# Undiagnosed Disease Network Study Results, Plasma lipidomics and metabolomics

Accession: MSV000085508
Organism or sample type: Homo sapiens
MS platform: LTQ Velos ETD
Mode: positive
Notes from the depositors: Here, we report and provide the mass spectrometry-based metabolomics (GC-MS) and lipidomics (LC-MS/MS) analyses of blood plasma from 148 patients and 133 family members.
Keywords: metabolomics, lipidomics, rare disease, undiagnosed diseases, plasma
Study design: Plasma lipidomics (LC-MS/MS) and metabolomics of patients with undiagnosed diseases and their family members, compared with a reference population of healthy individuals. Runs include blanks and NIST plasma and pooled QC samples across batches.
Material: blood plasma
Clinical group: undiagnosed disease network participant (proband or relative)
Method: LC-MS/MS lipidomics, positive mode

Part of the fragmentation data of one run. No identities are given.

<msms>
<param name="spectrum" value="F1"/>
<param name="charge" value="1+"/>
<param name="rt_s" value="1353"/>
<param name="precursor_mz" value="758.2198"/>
<mz>149.045 221.084 225.043 281.051 299.061 341.017 355.070 359.028 415.037 429.088</mz>
<y>585 493 264 999 655 726 473 478 590 190</y>
</msms>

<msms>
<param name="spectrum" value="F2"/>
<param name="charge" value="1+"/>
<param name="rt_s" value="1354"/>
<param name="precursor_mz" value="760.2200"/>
<mz>149.045 221.084 281.051 282.051 283.048 299.061 341.017 343.015 359.028 417.034</mz>
<y>779 565 999 372 373 575 537 444 366 471</y>
</msms>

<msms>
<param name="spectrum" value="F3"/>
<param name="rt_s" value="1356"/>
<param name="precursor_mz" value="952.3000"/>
<mz>236.986 311.048 607.108 681.068 902.468 903.152</mz>
<y>192 26 40 92 232 999</y>
</msms>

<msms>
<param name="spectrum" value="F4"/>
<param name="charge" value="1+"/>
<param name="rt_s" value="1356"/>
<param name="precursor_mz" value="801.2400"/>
<mz>184.022 185.010 782.656 783.617</mz>
<y>999 173 198 59</y>
</msms>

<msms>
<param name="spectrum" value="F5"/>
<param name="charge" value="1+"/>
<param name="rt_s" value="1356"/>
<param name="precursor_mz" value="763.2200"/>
<mz>149.045 151.042 281.051 282.052 283.049 284.049 301.059 343.016 344.016 418.035</mz>
<y>999 501 595 597 934 535 628 650 546 504</y>
</msms>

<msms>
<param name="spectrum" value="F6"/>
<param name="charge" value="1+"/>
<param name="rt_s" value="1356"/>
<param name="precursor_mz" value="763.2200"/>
<mz>280.962 281.986 282.972 283.975 431.985 505.037 506.032 507.025 508.019 638.514</mz>
<y>579 622 999 534 537 602 869 770 623 691</y>
</msms>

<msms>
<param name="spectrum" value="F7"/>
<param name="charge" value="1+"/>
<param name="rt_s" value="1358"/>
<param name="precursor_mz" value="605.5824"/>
<mz>299.243 300.171 345.337 346.318 569.527 570.518 587.611 588.515</mz>
<y>845 51 41 798 51 900 66 999</y>
</msms>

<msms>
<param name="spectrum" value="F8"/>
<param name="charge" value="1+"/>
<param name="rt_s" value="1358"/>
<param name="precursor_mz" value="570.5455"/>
<mz>123.082 134.961 149.028 225.149 254.218 271.259 272.216 299.172 328.246 496.433</mz>
<y>61 87 58 440 290 95 999 398 187 73</y>
</msms>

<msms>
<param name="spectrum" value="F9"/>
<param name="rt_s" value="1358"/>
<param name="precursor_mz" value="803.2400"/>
<mz>183.983 185.024 186.042 414.244 661.554 679.566 759.463 760.431 784.659</mz>
<y>999 105 30 42 25 22 205 89 52</y>
</msms>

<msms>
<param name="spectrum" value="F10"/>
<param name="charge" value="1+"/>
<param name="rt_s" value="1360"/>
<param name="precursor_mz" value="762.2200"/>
<mz>280.991 282.012 282.984 283.969 431.013 432.015 433.002 505.077 506.061 507.017</mz>
<y>516 440 838 241 478 233 307 791 507 999</y>
</msms>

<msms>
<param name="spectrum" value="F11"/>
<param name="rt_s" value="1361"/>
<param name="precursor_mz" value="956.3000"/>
<mz>236.994 238.051 238.975 683.194 685.286 896.425 905.045 906.365 907.145 910.679</mz>
<y>90 37 51 22 31 48 45 197 999 23</y>
</msms>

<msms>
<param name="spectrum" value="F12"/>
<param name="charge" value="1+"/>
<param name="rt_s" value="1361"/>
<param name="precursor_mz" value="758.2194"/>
<mz>147.065 149.045 221.084 225.043 281.051 299.061 341.017 355.069 359.028 415.036</mz>
<y>188 582 474 258 999 634 657 478 480 561</y>
</msms>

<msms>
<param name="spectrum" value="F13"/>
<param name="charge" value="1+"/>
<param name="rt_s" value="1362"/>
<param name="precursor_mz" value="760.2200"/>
<mz>149.045 221.084 225.043 281.051 283.048 299.061 341.017 343.015 359.029 417.034</mz>
<y>902 604 362 999 451 703 579 486 399 499</y>
</msms>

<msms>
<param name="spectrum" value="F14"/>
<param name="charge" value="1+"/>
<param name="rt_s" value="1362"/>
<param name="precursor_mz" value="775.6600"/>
<mz>184.024 185.015 186.056 650.605 651.610 756.576 757.642</mz>
<y>999 293 105 33 35 50 174</y>
</msms>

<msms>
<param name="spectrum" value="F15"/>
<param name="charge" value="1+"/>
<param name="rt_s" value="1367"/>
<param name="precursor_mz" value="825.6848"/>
<mz>183.971 184.873 642.555 765.524 766.483 796.383 807.566</mz>
<y>999 29 63 102 387 30 269</y>
</msms>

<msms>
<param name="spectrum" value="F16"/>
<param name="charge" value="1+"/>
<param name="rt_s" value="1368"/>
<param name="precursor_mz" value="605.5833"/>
<mz>151.063 264.250 265.251 299.269 346.344 545.612 569.540 570.629 587.526 588.497</mz>
<y>95 146 240 750 791 83 109 795 825 999</y>
</msms>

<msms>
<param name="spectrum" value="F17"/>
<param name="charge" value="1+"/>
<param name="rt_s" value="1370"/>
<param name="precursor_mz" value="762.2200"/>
<mz>146.982 149.045 184.073 281.051 283.048 301.059 343.015 417.035 598.590 638.584</mz>
<y>185 65 280 49 61 40 47 34 46 999</y>
</msms>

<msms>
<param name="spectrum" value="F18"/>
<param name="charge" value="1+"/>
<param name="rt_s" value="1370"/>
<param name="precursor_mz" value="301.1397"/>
<mz>154.846 177.219 187.099 240.202 241.157 245.141 255.180 259.171 283.348 284.217</mz>
<y>161 139 140 999 334 240 130 168 565 203</y>
</msms>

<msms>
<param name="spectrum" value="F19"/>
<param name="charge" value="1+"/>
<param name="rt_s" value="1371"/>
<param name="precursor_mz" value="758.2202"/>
<mz>149.045 184.073 221.084 225.043 281.051 299.061 341.017 355.070 359.028 415.037</mz>
<y>579 330 485 277 999 636 720 470 489 569</y>
</msms>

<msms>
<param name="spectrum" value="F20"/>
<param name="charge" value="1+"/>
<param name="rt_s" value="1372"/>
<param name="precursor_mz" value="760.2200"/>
<mz>149.045 184.073 221.084 281.051 282.051 283.048 299.061 341.017 343.015 417.034</mz>
<y>350 999 229 370 145 186 233 206 174 193</y>
</msms>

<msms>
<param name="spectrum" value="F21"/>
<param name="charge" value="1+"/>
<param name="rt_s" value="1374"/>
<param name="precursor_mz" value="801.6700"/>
<mz>183.998 184.981 186.090 782.613 783.622</mz>
<y>999 196 52 79 170</y>
</msms>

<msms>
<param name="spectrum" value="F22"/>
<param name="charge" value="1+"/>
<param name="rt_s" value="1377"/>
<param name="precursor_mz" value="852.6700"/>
<mz>183.994 184.980 185.974 669.652 792.564 793.566 822.280 834.782</mz>
<y>999 220 79 45 145 345 27 31</y>
</msms>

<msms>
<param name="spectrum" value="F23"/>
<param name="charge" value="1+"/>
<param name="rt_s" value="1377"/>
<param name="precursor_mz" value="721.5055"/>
<mz>123.041 184.073 331.239 479.195 489.546 573.766 605.371 649.875 661.441 675.714</mz>
<y>203 999 173 204 168 210 193 169 237 194</y>
</msms>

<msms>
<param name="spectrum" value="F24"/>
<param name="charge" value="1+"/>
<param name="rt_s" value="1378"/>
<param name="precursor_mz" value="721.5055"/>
<mz>591.210 597.427 661.552 663.478 686.631 694.702 702.757 703.606 704.517 721.507</mz>
<y>109 120 232 52 66 70 193 344 140 999</y>
</msms>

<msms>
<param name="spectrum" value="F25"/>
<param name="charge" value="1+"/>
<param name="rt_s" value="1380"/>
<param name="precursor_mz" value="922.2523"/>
<mz>149.045 163.060 221.084 237.079 281.051 299.062 341.018 355.070 359.028 429.088</mz>
<y>82 74 102 999 125 70 142 210 107 89</y>
</msms>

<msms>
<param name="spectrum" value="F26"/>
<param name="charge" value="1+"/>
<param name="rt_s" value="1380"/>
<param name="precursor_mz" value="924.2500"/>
<mz>149.045 163.060 221.084 237.079 238.080 239.076 281.051 341.017 355.070 357.067</mz>
<y>106 85 103 999 225 187 81 102 133 73</y>
</msms>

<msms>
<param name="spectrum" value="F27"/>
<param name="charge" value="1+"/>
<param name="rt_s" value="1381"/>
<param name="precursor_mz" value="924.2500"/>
<mz>237.050 238.091 239.088 355.062 357.033 429.156 430.098 431.145 865.608 891.042</mz>
<y>999 224 224 160 105 170 111 197 221 172</y>
</msms>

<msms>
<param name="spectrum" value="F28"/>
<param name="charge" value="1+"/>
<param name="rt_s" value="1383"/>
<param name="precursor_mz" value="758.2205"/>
<mz>149.045 184.073 221.084 225.043 281.051 299.061 341.017 355.070 359.028 415.036</mz>
<y>629 590 515 274 999 687 734 483 501 648</y>
</msms>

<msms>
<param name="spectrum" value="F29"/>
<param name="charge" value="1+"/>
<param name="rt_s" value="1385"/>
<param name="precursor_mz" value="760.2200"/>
<mz>149.045 184.073 221.084 281.051 283.049 299.061 341.017 343.016 361.026 417.035</mz>
<y>357 999 216 390 153 227 227 155 127 151</y>
</msms>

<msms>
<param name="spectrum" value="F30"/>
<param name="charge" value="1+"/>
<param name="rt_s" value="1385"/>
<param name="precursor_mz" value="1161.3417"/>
<mz>753.379 813.675 885.516 1087.736 1104.681 1112.398 1113.207 1144.080 1144.754 1152.542</mz>
<y>260 999 362 393 338 532 279 461 571 434</y>
</msms>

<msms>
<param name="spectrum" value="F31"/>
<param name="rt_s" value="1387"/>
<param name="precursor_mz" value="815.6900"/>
<mz>183.974 184.966 186.079 796.623 797.594</mz>
<y>999 314 86 37 317</y>
</msms>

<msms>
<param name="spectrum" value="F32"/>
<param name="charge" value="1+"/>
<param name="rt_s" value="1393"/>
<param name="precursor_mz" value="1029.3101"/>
<mz>207.070 223.064 237.079 238.080 239.076 240.076 311.097 312.099</mz>
<y>28 71 999 392 240 60 30 34</y>
</msms>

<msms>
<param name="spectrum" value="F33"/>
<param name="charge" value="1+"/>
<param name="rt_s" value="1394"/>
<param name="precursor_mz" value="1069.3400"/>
<mz>238.837 503.329 515.182 653.105 881.571 901.703 957.524 1012.862 1013.574 1051.470</mz>
<y>31 56 60 36 46 91 307 514 999 187</y>
</msms>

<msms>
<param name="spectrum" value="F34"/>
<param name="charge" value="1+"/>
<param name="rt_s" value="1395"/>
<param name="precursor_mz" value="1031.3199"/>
<mz>163.060 207.069 223.064 237.079 238.079 239.076 240.077 241.071 311.098 313.095</mz>
<y>38 41 82 999 482 531 140 38 38 42</y>
</msms>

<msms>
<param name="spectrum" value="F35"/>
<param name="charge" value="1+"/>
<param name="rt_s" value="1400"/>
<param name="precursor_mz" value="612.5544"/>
<mz>264.261 313.205 339.209 354.989 357.003 390.401 577.468 594.557 595.440 612.548</mz>
<y>29 629 473 42 46 29 661 39 536 999</y>
</msms>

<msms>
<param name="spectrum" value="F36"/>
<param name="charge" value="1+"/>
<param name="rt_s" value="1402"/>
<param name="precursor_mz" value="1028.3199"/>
<mz>163.060 207.069 223.064 237.079 238.080 239.076 279.692 311.095 693.191 949.401</mz>
<y>28 33 33 999 211 144 27 36 26 27</y>
</msms>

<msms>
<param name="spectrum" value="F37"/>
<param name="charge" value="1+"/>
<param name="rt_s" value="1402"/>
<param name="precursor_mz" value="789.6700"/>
<mz>183.970 184.984 185.967 770.698 771.588</mz>
<y>999 229 71 50 213</y>
</msms>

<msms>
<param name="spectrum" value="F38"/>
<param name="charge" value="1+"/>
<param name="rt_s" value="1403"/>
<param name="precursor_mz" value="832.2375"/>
<mz>149.045 221.084 225.043 281.051 285.009 299.061 341.017 355.070 359.028 415.037</mz>
<y>314 501 167 485 194 324 266 999 192 260</y>
</msms>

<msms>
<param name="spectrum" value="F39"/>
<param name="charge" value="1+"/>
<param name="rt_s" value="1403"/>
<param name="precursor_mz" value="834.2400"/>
<mz>149.045 221.084 225.043 281.051 285.009 299.061 341.017 355.069 356.070 357.067</mz>
<y>532 714 279 590 252 402 282 999 504 703</y>
</msms>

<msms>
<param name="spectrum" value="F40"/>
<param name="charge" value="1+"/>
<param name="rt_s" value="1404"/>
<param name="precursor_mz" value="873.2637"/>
<mz>502.415 530.361 689.620 723.457 760.542 813.474 814.482 836.683 843.625 854.428</mz>
<y>231 283 262 245 231 797 999 244 448 238</y>
</msms>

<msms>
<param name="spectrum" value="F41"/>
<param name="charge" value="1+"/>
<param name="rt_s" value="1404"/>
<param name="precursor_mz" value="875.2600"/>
<mz>639.401 692.575 793.879 815.622 816.506 832.736 834.040 835.619 836.657 845.088</mz>
<y>145 155 143 999 699 350 121 839 244 110</y>
</msms>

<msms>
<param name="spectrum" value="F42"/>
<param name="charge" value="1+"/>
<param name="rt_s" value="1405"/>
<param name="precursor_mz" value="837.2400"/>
<mz>146.982 149.045 221.084 356.070 357.067 358.068 652.599 653.603 654.608 777.596</mz>
<y>130 62 67 76 119 95 143 999 84 434</y>
</msms>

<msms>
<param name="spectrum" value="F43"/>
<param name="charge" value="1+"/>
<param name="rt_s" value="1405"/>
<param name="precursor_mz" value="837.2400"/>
<mz>355.045 356.057 357.060 358.038 359.035 360.054 653.584 776.599 777.583 778.566</mz>
<y>97 125 237 199 100 53 54 90 999 228</y>
</msms>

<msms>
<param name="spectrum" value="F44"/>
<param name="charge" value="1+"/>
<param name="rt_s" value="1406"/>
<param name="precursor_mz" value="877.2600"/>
<mz>184.101 610.499 693.456 694.635 698.428 789.585 834.177 836.875 837.742 839.802</mz>
<y>999 289 495 558 269 272 521 596 491 285</y>
</msms>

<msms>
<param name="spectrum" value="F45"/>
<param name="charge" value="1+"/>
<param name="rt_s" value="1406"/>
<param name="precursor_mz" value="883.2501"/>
<mz>464.335 599.568 822.710 823.618 824.477 835.478 836.605 849.866 864.804 865.695</mz>
<y>780 346 588 919 473 605 341 520 999 923</y>
</msms>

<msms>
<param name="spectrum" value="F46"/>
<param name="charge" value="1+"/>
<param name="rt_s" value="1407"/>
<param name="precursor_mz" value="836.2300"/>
<mz>149.045 221.084 281.051 283.048 355.069 356.070 357.067 652.600 653.603 776.593</mz>
<y>248 298 219 199 302 266 501 999 355 349</y>
</msms>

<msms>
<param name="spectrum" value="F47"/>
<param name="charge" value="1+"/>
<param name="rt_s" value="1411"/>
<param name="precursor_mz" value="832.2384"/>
<mz>149.045 221.084 225.043 281.051 285.010 299.061 341.017 355.070 359.028 415.036</mz>
<y>267 471 161 464 175 304 268 999 168 232</y>
</msms>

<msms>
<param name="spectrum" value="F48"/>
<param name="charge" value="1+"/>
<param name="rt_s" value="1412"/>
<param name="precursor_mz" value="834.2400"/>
<mz>149.045 221.084 225.043 281.051 285.009 299.061 341.017 355.069 356.070 357.067</mz>
<y>539 720 249 568 269 388 310 999 477 664</y>
</msms>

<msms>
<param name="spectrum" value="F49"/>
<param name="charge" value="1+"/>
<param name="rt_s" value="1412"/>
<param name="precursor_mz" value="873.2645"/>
<mz>669.020 689.435 711.735 744.518 813.676 814.596 826.849 838.989 854.651 855.664</mz>
<y>291 262 337 233 836 249 999 482 500 582</y>
</msms>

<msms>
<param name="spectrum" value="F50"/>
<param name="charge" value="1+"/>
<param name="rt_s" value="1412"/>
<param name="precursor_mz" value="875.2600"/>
<mz>311.383 692.426 787.581 815.119 816.027 816.670 840.332 852.444 856.777 857.534</mz>
<y>329 219 999 227 637 670 550 353 941 368</y>
</msms>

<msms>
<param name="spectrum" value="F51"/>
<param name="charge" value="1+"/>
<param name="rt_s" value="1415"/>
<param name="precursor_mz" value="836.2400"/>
<mz>146.982 149.045 221.084 355.069 356.070 357.068 652.600 653.604 776.593 777.596</mz>
<y>126 41 40 57 39 89 999 327 401 128</y>
</msms>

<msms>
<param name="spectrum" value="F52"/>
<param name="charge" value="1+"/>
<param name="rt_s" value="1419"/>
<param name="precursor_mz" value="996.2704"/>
<mz>149.045 221.084 225.043 237.079 238.080 281.051 299.063 341.018 355.070 359.029</mz>
<y>132 84 69 999 250 130 70 99 118 68</y>
</msms>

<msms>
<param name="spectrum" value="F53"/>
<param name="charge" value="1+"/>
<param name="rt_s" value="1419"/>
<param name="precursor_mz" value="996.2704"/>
<mz>149.045 163.060 221.084 237.079 281.051 299.061 341.017 355.070 359.029 415.036</mz>
<y>107 78 119 999 152 80 122 136 89 74</y>
</msms>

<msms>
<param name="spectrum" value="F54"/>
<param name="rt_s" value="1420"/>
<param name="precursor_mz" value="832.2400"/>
<mz>149.045 184.073 221.084 281.051 299.061 341.017 355.070 359.029 415.036 429.088</mz>
<y>171 765 360 346 239 190 999 117 239 122</y>
</msms>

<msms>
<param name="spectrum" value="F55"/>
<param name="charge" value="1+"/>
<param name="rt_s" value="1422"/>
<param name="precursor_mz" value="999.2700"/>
<mz>149.045 221.084 237.079 238.079 239.076 281.052 299.057 355.063 721.157 746.220</mz>
<y>115 115 999 386 327 91 71 80 71 72</y>
</msms>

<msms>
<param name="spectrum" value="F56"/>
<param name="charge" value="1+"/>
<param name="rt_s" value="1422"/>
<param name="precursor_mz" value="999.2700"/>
<mz>237.033 238.033 239.063 280.797 356.104 430.127 431.073 432.026 966.187 981.045</mz>
<y>999 622 260 205 171 185 153 187 382 321</y>
</msms>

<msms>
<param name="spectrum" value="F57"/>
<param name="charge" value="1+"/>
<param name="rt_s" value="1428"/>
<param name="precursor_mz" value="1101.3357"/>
<mz>149.045 163.060 207.069 223.064 225.043 237.079 238.079 239.076 281.051 311.098</mz>
<y>27 54 45 80 29 999 194 141 28 49</y>
</msms>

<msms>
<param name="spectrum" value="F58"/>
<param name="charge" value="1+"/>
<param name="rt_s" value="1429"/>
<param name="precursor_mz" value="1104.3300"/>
<mz>149.044 163.060 207.068 223.064 225.047 237.079 238.080 239.076 240.077 311.099</mz>
<y>36 35 55 62 36 999 344 357 47 47</y>
</msms>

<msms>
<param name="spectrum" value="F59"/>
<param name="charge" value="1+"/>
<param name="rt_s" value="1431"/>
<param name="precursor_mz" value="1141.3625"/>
<mz>653.481 808.604 820.679 957.850 1023.995 1066.091 1068.831 1122.461 1124.273 1125.300</mz>
<y>194 471 294 230 307 222 384 408 289 999</y>
</msms>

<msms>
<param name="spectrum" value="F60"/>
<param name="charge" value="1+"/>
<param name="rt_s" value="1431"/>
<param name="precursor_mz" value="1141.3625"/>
<mz>659.711 750.635 807.757 1049.438 1055.814 1065.313 1081.804 1095.328 1096.147 1106.918</mz>
<y>744 452 582 430 999 901 547 623 418 560</y>
</msms>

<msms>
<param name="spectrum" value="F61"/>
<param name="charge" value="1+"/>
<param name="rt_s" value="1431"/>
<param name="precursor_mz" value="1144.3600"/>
<mz>721.550 750.376 764.752 808.130 823.714 824.733 1030.317 1059.569 1080.476 1093.896</mz>
<y>77 49 335 155 528 999 62 118 74 86</y>
</msms>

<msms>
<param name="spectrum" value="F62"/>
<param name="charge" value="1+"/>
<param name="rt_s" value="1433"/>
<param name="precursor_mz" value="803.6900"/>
<mz>184.031 185.001 186.049 784.660 785.596</mz>
<y>999 240 62 89 173</y>
</msms>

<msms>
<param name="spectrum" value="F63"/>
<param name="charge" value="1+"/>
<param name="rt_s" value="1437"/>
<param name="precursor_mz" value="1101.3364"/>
<mz>163.060 207.069 223.064 224.062 225.044 237.079 238.079 239.075 299.056 311.097</mz>
<y>45 44 72 23 25 999 218 124 22 38</y>
</msms>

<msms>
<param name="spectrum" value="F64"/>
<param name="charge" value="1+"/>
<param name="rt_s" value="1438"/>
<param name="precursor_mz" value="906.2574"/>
<mz>149.045 221.084 225.043 281.051 285.010 299.061 341.017 355.070 359.028 429.088</mz>
<y>437 738 342 518 268 320 840 999 568 320</y>
</msms>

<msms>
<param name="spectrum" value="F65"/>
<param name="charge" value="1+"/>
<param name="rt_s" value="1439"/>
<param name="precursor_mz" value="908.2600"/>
<mz>149.045 221.084 225.043 281.051 299.061 341.017 355.070 356.070 357.067 359.028</mz>
<y>663 999 507 616 404 815 953 462 524 586</y>
</msms>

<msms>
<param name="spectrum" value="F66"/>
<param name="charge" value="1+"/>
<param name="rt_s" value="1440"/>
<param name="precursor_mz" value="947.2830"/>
<mz>339.277 548.321 609.135 646.616 651.537 743.572 888.671 911.887 928.620 929.862</mz>
<y>315 335 316 279 570 396 719 999 520 320</y>
</msms>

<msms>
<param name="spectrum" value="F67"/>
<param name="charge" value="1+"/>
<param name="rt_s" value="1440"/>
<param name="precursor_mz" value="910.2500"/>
<mz>149.045 221.084 281.051 341.017 342.018 343.015 355.070 356.070 357.067 361.026</mz>
<y>841 999 519 655 540 770 708 594 963 551</y>
</msms>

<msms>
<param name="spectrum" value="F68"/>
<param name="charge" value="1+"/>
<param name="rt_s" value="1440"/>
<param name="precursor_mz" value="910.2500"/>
<mz>342.971 354.992 356.026 357.011 358.010 429.038 430.046 431.010 432.008 432.996</mz>
<y>244 273 259 420 169 360 479 999 470 363</y>
</msms>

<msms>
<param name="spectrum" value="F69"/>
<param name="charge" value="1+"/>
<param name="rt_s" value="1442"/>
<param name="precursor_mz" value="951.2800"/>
<mz>473.282 577.834 632.688 668.548 729.520 741.666 858.501 866.878 891.807 933.780</mz>
<y>657 740 532 568 460 686 999 726 877 792</y>
</msms>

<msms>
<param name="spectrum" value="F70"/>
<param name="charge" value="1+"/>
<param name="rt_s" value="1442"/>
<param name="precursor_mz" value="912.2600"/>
<mz>343.014 357.047 358.040 359.031 430.054 431.066 432.067 433.050 434.049 912.248</mz>
<y>210 451 278 224 265 693 608 678 260 999</y>
</msms>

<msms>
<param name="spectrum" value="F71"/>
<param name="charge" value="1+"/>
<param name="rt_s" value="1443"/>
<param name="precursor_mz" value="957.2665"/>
<mz>252.268 264.268 265.272 282.279 614.623 616.639 632.634 633.635</mz>
<y>123 999 108 132 23 55 63 23</y>
</msms>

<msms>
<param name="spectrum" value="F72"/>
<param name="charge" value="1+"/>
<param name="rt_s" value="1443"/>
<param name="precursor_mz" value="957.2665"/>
<mz>264.195 265.293 614.640 615.577 616.719 617.615 632.560 633.589 794.546 938.761</mz>
<y>689 112 999 310 181 68 901 344 69 95</y>
</msms>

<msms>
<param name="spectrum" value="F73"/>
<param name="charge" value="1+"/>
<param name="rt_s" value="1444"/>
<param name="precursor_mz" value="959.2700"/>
<mz>264.283 616.739 633.595 634.665 874.596 899.070 899.924 900.747 940.750 941.758</mz>
<y>425 494 421 459 999 511 373 482 697 613</y>
</msms>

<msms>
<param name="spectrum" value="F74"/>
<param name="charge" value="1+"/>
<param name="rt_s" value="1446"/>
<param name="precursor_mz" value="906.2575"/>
<mz>149.045 221.084 225.043 281.051 285.009 299.061 341.017 355.069 359.028 429.088</mz>
<y>470 683 345 525 247 357 819 999 525 335</y>
</msms>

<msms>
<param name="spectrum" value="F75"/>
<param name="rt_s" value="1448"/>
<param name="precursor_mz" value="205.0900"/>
<mz>104.016 105.075 109.021 123.021 144.945 147.142 148.967 177.048 187.107 195.110</mz>
<y>148 168 55 32 40 58 999 63 157 37</y>
</msms>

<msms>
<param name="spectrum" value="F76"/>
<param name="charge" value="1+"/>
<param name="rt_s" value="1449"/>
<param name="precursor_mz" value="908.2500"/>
<mz>149.044 221.084 225.042 281.051 299.061 341.017 343.015 355.069 357.067 359.028</mz>
<y>719 999 460 617 467 790 459 961 502 597</y>
</msms>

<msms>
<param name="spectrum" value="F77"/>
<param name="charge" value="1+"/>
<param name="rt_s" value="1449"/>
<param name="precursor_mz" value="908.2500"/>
<mz>340.983 342.006 343.054 355.034 356.066 357.139 429.040 430.072 431.048 505.124</mz>
<y>374 127 218 592 235 388 999 616 856 92</y>
</msms>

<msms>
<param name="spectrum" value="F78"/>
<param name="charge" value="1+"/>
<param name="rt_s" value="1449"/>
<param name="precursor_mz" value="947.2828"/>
<mz>709.431 863.622 864.803 870.642 889.609 911.332 912.904 928.980 929.880 931.044</mz>
<y>646 822 657 621 999 640 634 621 853 830</y>
</msms>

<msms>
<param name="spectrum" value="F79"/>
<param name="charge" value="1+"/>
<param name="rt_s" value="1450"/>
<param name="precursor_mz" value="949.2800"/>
<mz>400.860 753.930 839.784 863.809 864.606 867.790 922.954 926.832 931.532 932.543</mz>
<y>243 303 391 730 299 340 283 419 509 999</y>
</msms>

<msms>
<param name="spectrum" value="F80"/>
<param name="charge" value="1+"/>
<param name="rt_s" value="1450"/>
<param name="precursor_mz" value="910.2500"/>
<mz>343.071 354.987 356.171 356.989 359.003 429.095 430.053 431.021 432.002 433.074</mz>
<y>210 301 231 401 218 303 411 999 548 455</y>
</msms>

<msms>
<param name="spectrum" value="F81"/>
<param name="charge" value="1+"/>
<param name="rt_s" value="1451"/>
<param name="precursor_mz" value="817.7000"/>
<mz>184.000 184.990 186.044 799.619</mz>
<y>999 274 82 281</y>
</msms>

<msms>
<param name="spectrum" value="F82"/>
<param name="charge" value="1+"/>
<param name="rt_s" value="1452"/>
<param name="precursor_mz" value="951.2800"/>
<mz>237.226 591.440 850.009 875.527 879.471 890.807 906.737 920.817 932.692 933.765</mz>
<y>263 232 298 253 516 250 313 254 853 999</y>
</msms>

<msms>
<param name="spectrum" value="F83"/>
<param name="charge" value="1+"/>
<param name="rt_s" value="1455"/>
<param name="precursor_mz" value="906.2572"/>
<mz>149.045 184.073 221.084 225.043 281.051 299.061 341.017 355.069 359.028 429.088</mz>
<y>488 873 669 354 561 341 818 999 548 320</y>
</msms>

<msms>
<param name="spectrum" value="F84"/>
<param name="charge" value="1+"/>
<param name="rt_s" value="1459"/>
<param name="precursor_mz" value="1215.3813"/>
<mz>427.023 778.601 836.221 1054.627 1112.887 1138.738 1143.606 1158.965 1170.235 1198.056</mz>
<y>463 350 788 671 458 493 778 619 741 999</y>
</msms>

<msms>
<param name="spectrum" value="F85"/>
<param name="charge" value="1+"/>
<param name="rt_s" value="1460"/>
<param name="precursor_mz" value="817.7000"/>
<mz>184.018 185.029 186.084 799.622</mz>
<y>999 267 96 256</y>
</msms>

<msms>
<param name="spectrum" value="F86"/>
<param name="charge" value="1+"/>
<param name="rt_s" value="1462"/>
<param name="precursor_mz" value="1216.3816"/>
<mz>381.209 838.762 880.513 895.825 1067.774 1070.898 1087.959 1092.804 1099.822 1200.094</mz>
<y>59 158 119 66 43 207 107 259 313 999</y>
</msms>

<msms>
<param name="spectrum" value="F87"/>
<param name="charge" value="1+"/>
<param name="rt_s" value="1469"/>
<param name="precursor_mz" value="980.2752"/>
<mz>149.045 221.084 225.043 239.095 281.051 299.062 341.018 355.070 359.029 415.037</mz>
<y>646 895 474 254 999 688 921 765 629 412</y>
</msms>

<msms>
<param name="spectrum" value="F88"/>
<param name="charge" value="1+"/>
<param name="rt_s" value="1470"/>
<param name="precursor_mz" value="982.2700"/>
<mz>149.046 221.084 225.041 281.051 299.061 341.018 343.011 355.067 361.025 565.000</mz>
<y>662 633 537 914 574 999 494 565 504 446</y>
</msms>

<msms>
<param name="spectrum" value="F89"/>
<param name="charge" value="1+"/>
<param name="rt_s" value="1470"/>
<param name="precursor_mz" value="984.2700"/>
<mz>149.045 221.084 225.043 281.051 299.061 341.017 343.016 355.068 357.067 361.026</mz>
<y>999 923 518 790 559 538 667 521 579 452</y>
</msms>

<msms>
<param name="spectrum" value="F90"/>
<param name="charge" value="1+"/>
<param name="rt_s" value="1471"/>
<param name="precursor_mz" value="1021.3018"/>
<mz>487.480 603.245 851.012 851.615 891.659 923.428 936.652 960.160 987.599 1003.469</mz>
<y>144 192 210 999 145 322 213 206 316 147</y>
</msms>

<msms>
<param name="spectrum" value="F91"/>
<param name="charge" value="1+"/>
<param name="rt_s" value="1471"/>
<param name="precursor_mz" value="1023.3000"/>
<mz>312.286 651.219 710.561 791.945 835.892 927.731 932.230 978.761 1005.079 1007.024</mz>
<y>217 129 142 197 578 317 132 347 999 673</y>
</msms>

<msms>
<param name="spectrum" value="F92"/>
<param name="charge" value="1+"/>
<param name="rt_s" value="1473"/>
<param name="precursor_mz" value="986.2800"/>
<mz>280.975 281.962 282.967 357.000 430.986 432.003 432.995 505.061 505.998 507.011</mz>
<y>451 414 698 494 999 661 655 612 574 576</y>
</msms>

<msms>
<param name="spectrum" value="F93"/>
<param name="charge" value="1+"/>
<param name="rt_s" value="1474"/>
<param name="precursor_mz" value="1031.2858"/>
<mz>644.310 945.851 970.185 970.893 989.408 994.813 996.644 1000.557 1012.905 1013.802</mz>
<y>348 518 904 442 488 399 356 524 844 999</y>
</msms>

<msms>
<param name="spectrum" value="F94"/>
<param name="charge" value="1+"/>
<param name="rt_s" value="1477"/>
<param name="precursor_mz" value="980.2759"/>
<mz>149.045 221.084 225.043 239.095 281.051 299.061 341.017 355.070 359.028 415.036</mz>
<y>759 907 530 299 999 768 919 837 623 448</y>
</msms>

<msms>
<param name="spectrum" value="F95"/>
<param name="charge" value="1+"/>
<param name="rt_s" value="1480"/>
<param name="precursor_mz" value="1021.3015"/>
<mz>521.433 651.386 672.732 922.410 935.894 936.744 958.892 961.761 976.987 1003.961</mz>
<y>634 830 665 585 665 999 701 667 565 788</y>
</msms>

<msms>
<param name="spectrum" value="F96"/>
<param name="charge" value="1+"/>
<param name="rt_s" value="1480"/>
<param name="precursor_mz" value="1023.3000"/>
<mz>357.309 851.840 905.374 935.885 939.118 963.699 965.455 977.016 981.480 1005.066</mz>
<y>289 255 214 418 573 502 507 340 999 539</y>
</msms>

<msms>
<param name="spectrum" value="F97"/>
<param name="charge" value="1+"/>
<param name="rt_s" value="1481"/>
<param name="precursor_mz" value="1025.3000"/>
<mz>257.953 823.773 883.907 895.000 912.969 981.892 989.563 996.086 1006.770 1007.832</mz>
<y>195 364 211 241 263 261 169 721 596 999</y>
</msms>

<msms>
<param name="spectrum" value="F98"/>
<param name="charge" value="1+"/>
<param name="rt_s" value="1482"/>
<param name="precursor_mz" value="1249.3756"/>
<mz>149.045 163.060 207.068 223.063 225.043 237.079 238.079 239.076 281.050 311.097</mz>
<y>30 42 46 88 35 999 195 122 28 46</y>
</msms>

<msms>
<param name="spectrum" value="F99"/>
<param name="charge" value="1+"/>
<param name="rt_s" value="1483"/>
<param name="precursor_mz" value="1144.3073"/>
<mz>236.987 311.081 340.980 354.994 356.051 429.051 430.099 504.071 1096.128 1112.137</mz>
<y>880 647 414 663 642 999 732 441 505 954</y>
</msms>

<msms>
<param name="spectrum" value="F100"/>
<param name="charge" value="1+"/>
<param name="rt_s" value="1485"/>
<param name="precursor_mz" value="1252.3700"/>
<mz>172.814 188.887 207.071 223.064 237.079 238.079 239.076 267.827 307.313 1171.259</mz>
<y>60 65 67 82 999 394 282 58 59 61</y>
</msms>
